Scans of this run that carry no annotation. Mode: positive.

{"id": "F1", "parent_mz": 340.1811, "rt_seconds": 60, "peaks": [[244.129, 1.000], [266.124, 0.268], [227.105, 0.231], [110.070, 0.198], [245.133, 0.186], [323.146, 0.172], [288.111, 0.142], [147.077, 0.138], [305.133, 0.093], [155.092, 0.089], [249.100, 0.079], [324.153, 0.072], [130.048, 0.064], [287.120, 0.062], [115.086, 0.057], [248.114, 0.044], [186.087, 0.042], [306.135, 0.041]]}

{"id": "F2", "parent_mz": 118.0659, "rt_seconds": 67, "peaks": [[118.065, 1.000], [91.056, 0.018]]}

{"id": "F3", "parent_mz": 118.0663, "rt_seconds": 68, "peaks": [[118.066, 1.000], [91.059, 0.013]]}

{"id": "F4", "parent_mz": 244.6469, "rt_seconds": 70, "peaks": [[104.054, 1.000], [84.083, 0.574], [129.095, 0.530], [147.070, 0.524], [147.116, 0.524], [217.126, 0.515], [213.134, 0.510], [211.148, 0.485], [144.066, 0.402], [229.121, 0.377], [109.059, 0.343], [88.043, 0.323], [169.086, 0.323], [218.093, 0.323], [162.104, 0.309], [98.063, 0.299], [174.113, 0.299], [228.094, 0.299]]}

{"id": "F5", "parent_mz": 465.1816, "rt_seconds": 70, "peaks": [[205.098, 1.000], [188.071, 0.750], [206.097, 0.118], [189.077, 0.108], [247.107, 0.072], [237.125, 0.046], [146.051, 0.039], [136.076, 0.036], [234.120, 0.030], [203.104, 0.030], [463.205, 0.028], [463.234, 0.028], [233.142, 0.026], [217.120, 0.026], [156.073, 0.025], [219.128, 0.024], [129.103, 0.022], [189.051, 0.022]]}

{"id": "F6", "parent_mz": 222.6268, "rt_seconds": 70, "peaks": [[173.126, 1.000], [130.048, 0.638], [115.084, 0.371], [166.073, 0.363], [201.124, 0.358], [176.106, 0.336], [84.042, 0.327], [115.058, 0.327], [137.073, 0.306], [221.104, 0.306], [202.127, 0.301], [174.130, 0.284], [221.052, 0.266], [186.074, 0.240], [207.155, 0.223], [172.088, 0.214], [185.164, 0.214], [175.108, 0.197]]}

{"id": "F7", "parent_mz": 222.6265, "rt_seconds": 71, "peaks": [[130.050, 1.000], [201.123, 0.951], [173.129, 0.793], [213.154, 0.318], [115.088, 0.295], [199.105, 0.250], [166.087, 0.201], [120.081, 0.177], [175.086, 0.171], [221.094, 0.167], [110.067, 0.158], [177.105, 0.137], [219.032, 0.137], [178.104, 0.128], [130.031, 0.126], [84.098, 0.122], [102.051, 0.117], [169.140, 0.115]]}

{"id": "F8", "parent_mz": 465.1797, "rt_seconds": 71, "peaks": [[205.098, 1.000], [188.071, 0.716], [189.074, 0.118], [247.110, 0.105], [463.186, 0.097], [146.065, 0.086], [206.102, 0.070], [110.072, 0.062], [253.136, 0.053], [170.058, 0.052], [166.050, 0.049], [244.115, 0.047], [203.105, 0.045], [244.130, 0.044], [132.078, 0.039], [144.082, 0.038], [159.089, 0.035], [261.150, 0.035]]}

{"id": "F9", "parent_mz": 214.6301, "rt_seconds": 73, "peaks": [[130.048, 1.000], [169.135, 0.664], [185.124, 0.590], [86.075, 0.396], [198.077, 0.346], [84.048, 0.327], [168.120, 0.313], [114.097, 0.304], [115.093, 0.286], [213.106, 0.249], [147.074, 0.226], [166.124, 0.221], [184.146, 0.221], [195.079, 0.217], [170.135, 0.166], [186.122, 0.157], [197.125, 0.143], [188.121, 0.078]]}

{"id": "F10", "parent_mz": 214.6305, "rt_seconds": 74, "peaks": [[130.047, 1.000], [167.085, 0.266], [168.096, 0.226], [102.060, 0.223], [157.137, 0.218], [116.065, 0.215], [187.143, 0.201], [195.079, 0.198], [196.096, 0.189], [185.123, 0.186], [99.044, 0.169], [183.079, 0.164], [164.086, 0.161], [187.106, 0.161], [183.150, 0.158], [166.130, 0.155], [101.064, 0.150], [169.137, 0.150]]}

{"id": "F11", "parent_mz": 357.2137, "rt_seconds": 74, "peaks": [[242.152, 1.000], [244.135, 0.363], [199.180, 0.276], [133.061, 0.268], [227.179, 0.213], [164.098, 0.198], [183.110, 0.191], [129.099, 0.177], [116.072, 0.168], [208.110, 0.167], [225.123, 0.167], [243.137, 0.150], [211.112, 0.144], [211.145, 0.131], [246.181, 0.124], [185.128, 0.120], [355.190, 0.120], [114.094, 0.111]]}

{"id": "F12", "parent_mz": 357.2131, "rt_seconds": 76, "peaks": [[242.150, 1.000], [357.212, 0.543], [227.171, 0.173], [229.115, 0.131], [243.150, 0.127], [133.061, 0.120], [199.182, 0.113], [227.106, 0.090], [183.143, 0.086], [171.111, 0.081], [131.117, 0.080], [209.092, 0.080], [173.089, 0.080], [203.110, 0.075], [228.131, 0.070], [222.122, 0.069], [244.132, 0.068], [208.101, 0.068]]}

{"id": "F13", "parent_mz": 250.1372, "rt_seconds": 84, "peaks": [[120.079, 1.000], [156.079, 0.364], [110.070, 0.300], [219.146, 0.299], [104.053, 0.255], [235.119, 0.231], [121.083, 0.164], [102.057, 0.140], [86.094, 0.129], [223.161, 0.119], [129.101, 0.115], [200.140, 0.109], [143.096, 0.103], [209.129, 0.102], [247.126, 0.096], [220.145, 0.094], [231.131, 0.092], [187.105, 0.089]]}

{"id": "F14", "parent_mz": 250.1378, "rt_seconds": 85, "peaks": [[120.081, 1.000], [156.077, 0.531], [219.148, 0.432], [104.052, 0.239], [235.125, 0.175], [110.072, 0.142], [201.131, 0.116], [236.117, 0.108], [220.153, 0.094], [248.149, 0.088], [184.116, 0.083], [247.152, 0.071], [118.088, 0.068], [223.152, 0.068], [166.102, 0.064], [206.173, 0.064], [247.121, 0.064], [129.087, 0.063]]}

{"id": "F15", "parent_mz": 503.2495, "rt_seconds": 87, "peaks": [[503.247, 1.000], [187.106, 0.381], [243.108, 0.379], [344.184, 0.317], [229.120, 0.278], [372.145, 0.251], [244.131, 0.240], [244.099, 0.207], [226.078, 0.197], [261.146, 0.196], [245.129, 0.188], [501.266, 0.188], [486.212, 0.180], [181.058, 0.177], [227.097, 0.143], [203.104, 0.124], [226.116, 0.119], [209.060, 0.107]]}

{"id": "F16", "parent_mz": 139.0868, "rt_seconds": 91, "peaks": [[139.089, 1.000], [121.078, 0.185], [109.072, 0.053], [123.068, 0.049]]}

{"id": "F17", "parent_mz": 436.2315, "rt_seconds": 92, "peaks": [[244.130, 1.000], [203.103, 0.653], [245.133, 0.167], [436.237, 0.123], [428.246, 0.115], [192.072, 0.085], [323.151, 0.080], [207.110, 0.078], [230.114, 0.072], [227.106, 0.063], [204.108, 0.055], [231.111, 0.049], [217.118, 0.045], [173.093, 0.044], [229.118, 0.044], [429.258, 0.038], [434.199, 0.037], [409.230, 0.036]]}

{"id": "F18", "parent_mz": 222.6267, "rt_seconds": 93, "peaks": [[130.049, 1.000], [173.130, 0.951], [201.122, 0.715], [185.165, 0.311], [84.043, 0.235], [102.055, 0.195], [115.088, 0.177], [115.078, 0.146], [217.079, 0.112], [116.018, 0.096], [110.074, 0.095], [120.080, 0.091], [202.117, 0.091], [131.054, 0.086], [148.035, 0.082], [131.040, 0.081], [139.087, 0.081], [98.061, 0.078]]}

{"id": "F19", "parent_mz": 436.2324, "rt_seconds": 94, "peaks": [[244.130, 1.000], [203.102, 0.684], [245.133, 0.137], [428.252, 0.128], [207.114, 0.087], [173.094, 0.053], [266.127, 0.045], [227.104, 0.043], [147.078, 0.043], [217.126, 0.038], [288.101, 0.037], [204.090, 0.035], [217.075, 0.031], [323.148, 0.031], [230.118, 0.029], [434.206, 0.029], [236.112, 0.027], [229.105, 0.026]]}

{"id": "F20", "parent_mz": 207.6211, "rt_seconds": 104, "peaks": [[130.051, 1.000], [143.114, 0.686], [115.083, 0.677], [84.041, 0.346], [171.112, 0.343], [189.073, 0.343], [181.099, 0.254], [147.073, 0.251], [156.072, 0.239], [125.026, 0.190], [148.064, 0.184], [118.087, 0.164], [129.097, 0.164], [116.090, 0.158], [131.055, 0.156], [106.055, 0.153], [130.028, 0.153], [200.113, 0.153]]}

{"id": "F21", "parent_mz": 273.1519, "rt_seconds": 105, "peaks": [[230.104, 1.000], [199.109, 0.792], [212.108, 0.747], [118.087, 0.709], [106.048, 0.645], [209.094, 0.622], [147.077, 0.567], [86.098, 0.530], [195.072, 0.521], [227.143, 0.484], [102.054, 0.479], [173.119, 0.438], [231.099, 0.428], [169.097, 0.410], [202.121, 0.396], [104.051, 0.392], [175.078, 0.383], [215.141, 0.378]]}

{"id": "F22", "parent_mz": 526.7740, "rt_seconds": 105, "peaks": [[526.773, 1.000], [203.103, 0.812], [223.156, 0.493], [341.221, 0.365], [251.150, 0.364], [244.130, 0.292], [110.073, 0.219], [244.166, 0.217], [361.200, 0.188], [204.107, 0.136], [240.133, 0.126], [286.175, 0.118], [379.208, 0.118], [327.172, 0.110], [484.205, 0.098], [230.115, 0.094], [178.137, 0.091], [318.131, 0.083]]}

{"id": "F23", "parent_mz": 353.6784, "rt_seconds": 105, "peaks": [[175.092, 1.000], [127.087, 0.614], [260.197, 0.539], [203.100, 0.435], [110.071, 0.360], [223.154, 0.310], [166.087, 0.300], [120.082, 0.250], [251.154, 0.236], [185.089, 0.195], [106.050, 0.187], [352.153, 0.187], [188.076, 0.173], [187.073, 0.156], [245.077, 0.153], [178.129, 0.147], [233.097, 0.140], [244.128, 0.137]]}

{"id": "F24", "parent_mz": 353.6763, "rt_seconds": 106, "peaks": [[175.092, 1.000], [260.197, 0.793], [127.087, 0.555], [203.084, 0.531], [147.114, 0.324], [104.056, 0.315], [187.075, 0.276], [244.132, 0.271], [120.084, 0.262], [129.102, 0.261], [352.161, 0.218], [201.129, 0.217], [261.084, 0.175], [110.069, 0.167], [207.108, 0.164], [235.105, 0.164], [166.087, 0.132], [86.097, 0.130]]}

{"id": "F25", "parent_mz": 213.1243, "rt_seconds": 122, "peaks": [[213.125, 1.000], [185.168, 0.237], [86.093, 0.067], [116.070, 0.063], [185.119, 0.050], [167.080, 0.040], [194.092, 0.040], [119.052, 0.033], [87.095, 0.028], [105.071, 0.027], [168.134, 0.024], [157.163, 0.021], [186.164, 0.021], [186.113, 0.020], [168.103, 0.016]]}

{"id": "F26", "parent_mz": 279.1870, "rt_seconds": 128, "peaks": [[116.071, 1.000], [230.150, 0.190], [129.102, 0.133], [256.162, 0.132], [117.074, 0.059], [183.147, 0.057], [279.184, 0.054], [185.167, 0.048], [86.096, 0.039], [210.163, 0.037], [212.142, 0.036], [227.135, 0.036], [104.056, 0.033], [242.183, 0.033], [270.181, 0.031], [84.083, 0.031], [263.173, 0.028], [250.154, 0.027]]}

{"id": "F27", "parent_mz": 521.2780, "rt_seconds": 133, "peaks": [[217.119, 1.000], [245.113, 0.599], [314.173, 0.350], [229.119, 0.311], [215.139, 0.297], [279.137, 0.180], [201.126, 0.167], [129.103, 0.152], [199.107, 0.128], [244.097, 0.117], [218.122, 0.112], [231.101, 0.105], [197.129, 0.099], [244.125, 0.088], [519.268, 0.084], [259.101, 0.082], [243.131, 0.079], [226.125, 0.079]]}

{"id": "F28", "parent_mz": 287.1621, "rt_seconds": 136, "peaks": [[116.071, 1.000], [214.131, 0.435], [117.073, 0.078], [120.080, 0.078], [169.111, 0.074], [197.103, 0.062], [186.138, 0.060], [171.109, 0.056], [112.088, 0.044], [155.082, 0.043], [215.135, 0.039], [217.131, 0.034], [86.098, 0.024], [142.097, 0.021], [106.052, 0.019], [127.088, 0.018], [218.139, 0.016], [84.084, 0.015]]}

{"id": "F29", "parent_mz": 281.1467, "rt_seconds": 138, "peaks": [[188.073, 1.000], [104.052, 0.964], [236.147, 0.636], [159.091, 0.504], [260.141, 0.375], [130.070, 0.333], [256.144, 0.315], [281.151, 0.307], [129.105, 0.261], [254.156, 0.251], [210.132, 0.230], [125.071, 0.217], [130.054, 0.212], [171.065, 0.212], [185.126, 0.209], [173.094, 0.207], [205.100, 0.199], [208.149, 0.199]]}

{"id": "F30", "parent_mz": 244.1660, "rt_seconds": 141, "peaks": [[197.130, 1.000], [132.103, 0.366], [198.133, 0.154], [225.123, 0.138], [86.095, 0.124], [133.108, 0.078], [197.081, 0.066], [133.094, 0.059], [217.136, 0.057], [187.890, 0.051], [130.056, 0.050], [169.045, 0.048], [127.061, 0.044], [138.069, 0.044], [199.135, 0.043], [85.049, 0.041], [184.105, 0.041], [198.084, 0.041]]}

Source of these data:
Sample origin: Staphylococcus capitis
Acquired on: maXis
Preparation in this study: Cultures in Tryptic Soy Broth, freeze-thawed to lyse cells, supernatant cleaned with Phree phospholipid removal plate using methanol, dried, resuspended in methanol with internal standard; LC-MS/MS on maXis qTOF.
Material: bacterial culture supernatant extract
Setting: healthy human skin isolate
Extract: methanol
Medium: Tryptic Soy Broth
Dataset: Staphylococcus healthy skin isolates
